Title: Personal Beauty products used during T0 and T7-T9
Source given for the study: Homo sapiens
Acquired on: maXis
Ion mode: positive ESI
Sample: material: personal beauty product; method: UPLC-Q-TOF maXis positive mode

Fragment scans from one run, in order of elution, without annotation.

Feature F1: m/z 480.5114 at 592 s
VS, 60-100% at m/z 480.512.
S, 25-60% at m/z 246.938	261.157	344.772.
M, 5-25% at m/z 190.896	211.040	242.868	256.261	264.917	264.956	269.864	280.017	284.816	291.041	343.135	438.227	438.818	441.287.

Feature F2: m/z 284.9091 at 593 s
VS, 60-100% at m/z 216.918.
S, 25-60% at m/z 90.975	170.057	174.860	189.013	192.875	216.034	219.174	238.879	240.856	260.884	261.892	279.901	281.910.
M, 5-25% at m/z 212.875	236.929	261.080	279.927.

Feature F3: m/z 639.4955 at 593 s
VS, 60-100% at m/z 639.491.
S, 25-60% at m/z 153.062	190.015	195.060	215.990	237.106	242.847	245.110	268.957	310.298	357.227	400.728	400.808	468.798	504.973	544.828	560.315	569.372.

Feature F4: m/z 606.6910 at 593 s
VS, 60-100% at m/z 606.688.
S, 25-60% at m/z 184.889	320.875	323.155.
M, 5-25% at m/z 99.115	148.957	190.901	261.125	274.881	298.338	298.867	355.422	357.407	369.042	517.618	541.691	542.770	603.499.

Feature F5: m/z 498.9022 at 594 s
VS, 60-100% at m/z 226.951.
S, 25-60% at m/z 160.968	283.253	326.825	362.916.
M, 5-25% at m/z 90.976	158.964	184.887	189.060	240.218	284.818	285.812	300.147	404.750	430.908	431.895	432.962	451.358.

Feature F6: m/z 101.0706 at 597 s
VS, 60-100% at m/z 101.071.
S, 25-60% at m/z 88.018.

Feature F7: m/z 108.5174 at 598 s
VS, 60-100% at m/z 98.012.
S, 25-60% at m/z 87.003.
M, 5-25% at m/z 74.936	77.997	86.003	89.005	89.950	90.946	95.027	97.008	98.903	100.012	100.107	100.860	106.018	107.015.

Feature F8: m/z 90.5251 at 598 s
VS, 60-100% at m/z 88.023.
S, 25-60% at m/z 79.017.
M, 5-25% at m/z 79.031	82.991	86.962	87.003	88.004	89.003.
W, 0-5% at m/z 84.876.

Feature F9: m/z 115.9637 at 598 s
VS, 60-100% at m/z 115.963.
S, 25-60% at m/z 90.942	92.946	93.000	95.045	97.988	98.961	113.967	114.018.
M, 5-25% at m/z 74.936.

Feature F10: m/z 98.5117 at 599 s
VS, 60-100% at m/z 87.004	96.009.
S, 25-60% at m/z 88.003	97.009.
M, 5-25% at m/z 77.998	79.017	86.015	88.022.
W, 0-5% at m/z 78.997	86.067	86.968	91.007.

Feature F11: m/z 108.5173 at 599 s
VS, 60-100% at m/z 87.002	98.012.
S, 25-60% at m/z 96.009.
M, 5-25% at m/z 78.000	83.000	86.008	88.022	89.006	89.956	90.947	95.013	100.010	100.073	105.848.

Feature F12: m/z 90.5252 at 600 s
VS, 60-100% at m/z 88.023.
S, 25-60% at m/z 79.017	87.003.
M, 5-25% at m/z 79.001	87.040	87.957	88.003	89.000	89.019.

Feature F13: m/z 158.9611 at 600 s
VS, 60-100% at m/z 97.969	113.962	141.958.
S, 25-60% at m/z 96.975	114.124	115.966	128.947	131.972.
M, 5-25% at m/z 89.075	90.908	101.958	116.977	134.981	135.958	141.103	141.976	143.078	146.961.

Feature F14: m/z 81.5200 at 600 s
VS, 60-100% at m/z 79.016.
S, 25-60% at m/z 79.517.
M, 5-25% at m/z 79.173	79.233	79.467.
